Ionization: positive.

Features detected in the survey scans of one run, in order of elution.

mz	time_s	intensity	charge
139.993	614	2.7e1	-
130.011	614	1.7e1	-
135.118	615	4.6e1	-
297.229	615	2.8e1	-
615.249	615	2.1e1	-
151.092	615	1.3e1	-
1370.623	615	1.2e1	-
191.178	615	4.4e1	1
732.232	615	4.2e1	-
369.123	615	1.7e1	-
703.284	615	1.7e1	-
341.243	615	1.6e1	-
404.317	616	7.0e1	-
571.195	616	3.7e1	-
706.276	616	3.6e1	-
568.199	616	1.8e1	-
673.246	616	1.5e1	-
704.271	616	5.0e1	-
243.203	617	3.5e1	-
696.345	617	3.4e1	-
678.312	617	2.9e1	-
1043.411	617	2.3e1	-
229.134	617	1.5e1	-
1044.925	617	1.2e1	-
705.767	618	4.4e1	-
704.762	618	4.2e1	-
1375.574	618	2.5e1	-
139.990	618	2.2e1	-
515.289	619	5.7e1	-
368.128	619	4.6e1	-
733.231	619	2.8e1	-
779.232	619	2.1e1	-
130.968	621	3.4e1	-
151.096	621	1.7e1	-
341.249	622	3.2e1	-
158.003	622	3.1e1	-
135.121	622	2.1e1	-
141.001	622	1.3e1	-
677.318	623	4.9e1	-
309.194	623	1.3e1	-
337.222	623	6.3e1	-
141.962	623	3.8e1	-
382.239	623	3.7e1	-
571.204	623	2.6e1	-
139.988	623	2.6e1	-
269.164	623	1.4e1	-
498.271	624	5.8e1	-
515.282	624	3.5e1	-
111.987	624	1.8e1	-
113.019	624	1.5e1	-
661.312	625	2.2e1	-
158.003	625	2.4e1	-
115.969	625	1.9e1	-
493.248	625	1.6e1	-
355.254	625	1.3e1	-
100.513	626	2.5e1	-
1152.557	626	1.7e1	-
452.208	626	3.5e1	-
368.626	626	2.1e1	-
243.201	626	1.6e1	-
240.087	626	1.3e1	-
492.236	627	5.2e1	-
405.314	627	2.3e1	-
128.954	627	3.1e1	-
540.265	627	2.8e1	-
521.233	628	5.8e1	-
130.970	628	2.7e1	-
460.231	628	1.8e1	-
453.212	628	1.6e1	-
522.237	629	2.1e1	-
493.253	629	1.6e1	-
243.198	630	1.6e1	-
731.227	631	7.4e1	-
368.132	631	3.1e1	-
704.277	631	2.2e1	2
286.615	631	1.5e1	-
728.227	632	1.6e1	-
367.128	632	6.1e1	-
677.318	632	3.1e1	-
100.514	633	1.9e1	-
229.134	633	1.3e1	-
186.955	633	3.7e1	-
705.279	633	3.3e1	-
696.337	633	2.1e1	-
112.518	633	1.4e1	-
243.202	634	2.3e1	-
678.347	634	1.6e1	-
701.285	634	7.2e1	-
695.352	634	7.0e1	-
515.283	634	4.6e1	-
705.267	634	3.2e1	-
293.201	634	2.9e1	-
366.122	634	2.6e1	-
143.965	634	1.9e1	-
367.625	635	2.2e1	-
595.238	636	5.2e1	-
355.262	636	1.9e1	-
286.110	637	1.4e1	-
140.992	637	1.3e1	-
617.215	637	3.0e1	-
111.523	637	2.3e1	-
130.973	638	2.7e1	-
275.188	638	2.0e1	-
696.365	638	1.3e1	-
241.874	639	1.3e1	-
497.278	639	2.8e1	-
468.287	639	2.1e1	-
577.235	640	2.8e1	-
130.013	640	1.5e1	-
145.949	640	1.4e1	-
477.254	640	7.4e1	-
111.521	640	1.5e1	-
706.276	640	1.4e1	-
695.340	641	5.2e1	-
130.970	641	3.0e1	-
304.281	641	2.3e1	-
733.226	641	1.6e1	-
184.990	641	1.5e1	-
141.960	642	3.2e1	-
367.626	642	1.8e1	-
354.260	642	7.0e1	-
617.209	642	2.5e1	-
540.273	642	2.4e1	-
115.968	642	1.9e1	-
677.308	642	1.8e1	-
366.127	643	2.0e1	-
128.952	645	3.0e1	-
130.015	645	1.8e1	-
186.957	646	3.3e1	-
110.022	646	3.0e1	-
113.968	646	4.3e1	-
184.983	646	2.2e1	-
154.993	648	1.5e1	-
115.966	649	1.9e1	-
102.021	650	1.3e1	-
141.964	651	3.7e1	-
130.010	653	1.7e1	-
331.118	655	2.7e1	-
165.982	655	1.3e1	-
128.954	655	3.1e1	-
139.992	656	3.1e1	-
140.999	656	1.4e1	-
348.125	656	3.0e1	-
186.960	657	2.9e1	-
158.002	658	3.4e1	-
139.987	658	2.8e1	-
351.129	659	2.7e1	-
130.967	659	2.2e1	-
158.961	660	7.6e1	-
100.512	660	2.5e1	-
317.190	661	1.7e1	-
141.966	661	5.1e1	-
128.950	661	2.1e1	-
156.970	661	1.5e1	-
186.961	662	2.6e1	-
111.986	662	1.4e1	-
355.271	663	1.7e1	-
140.997	663	1.5e1	-
112.964	663	1.2e1	-
110.022	664	3.0e1	-
263.232	664	1.4e1	-
355.257	665	1.4e1	-
335.239	665	3.2e1	-
1010.415	665	2.7e1	-
469.088	665	2.0e1	-
186.956	666	3.1e1	-
115.969	666	2.2e1	-
145.955	666	1.3e1	-
130.971	666	3.1e1	-
130.011	666	1.6e1	-
469.196	667	5.9e1	-
141.962	667	3.6e1	-
470.209	667	2.0e1	-
1063.328	667	1.4e1	-
281.067	667	1.2e1	-
338.263	668	3.0e1	-
139.991	668	2.8e1	-
982.448	668	6.0e1	-
143.962	668	2.0e1	-
467.101	669	1.7e1	-
140.996	669	1.3e1	-
100.514	670	2.9e1	-
534.174	670	1.7e1	-
112.522	670	1.3e1	-
158.004	670	1.8e1	-
229.040	670	1.5e1	-
701.313	671	3.5e1	-
500.234	671	3.3e1	-
983.459	671	3.2e1	-
281.071	671	1.3e1	-
452.211	672	7.1e1	-
500.242	672	3.7e1	-
494.291	672	2.3e1	-
471.130	672	1.6e1	-
502.284	672	1.5e1	-
559.130	673	2.9e1	-
563.139	673	1.8e1	-
775.370	673	1.6e1	-
506.230	673	4.2e1	-
558.135	673	4.2e1	-
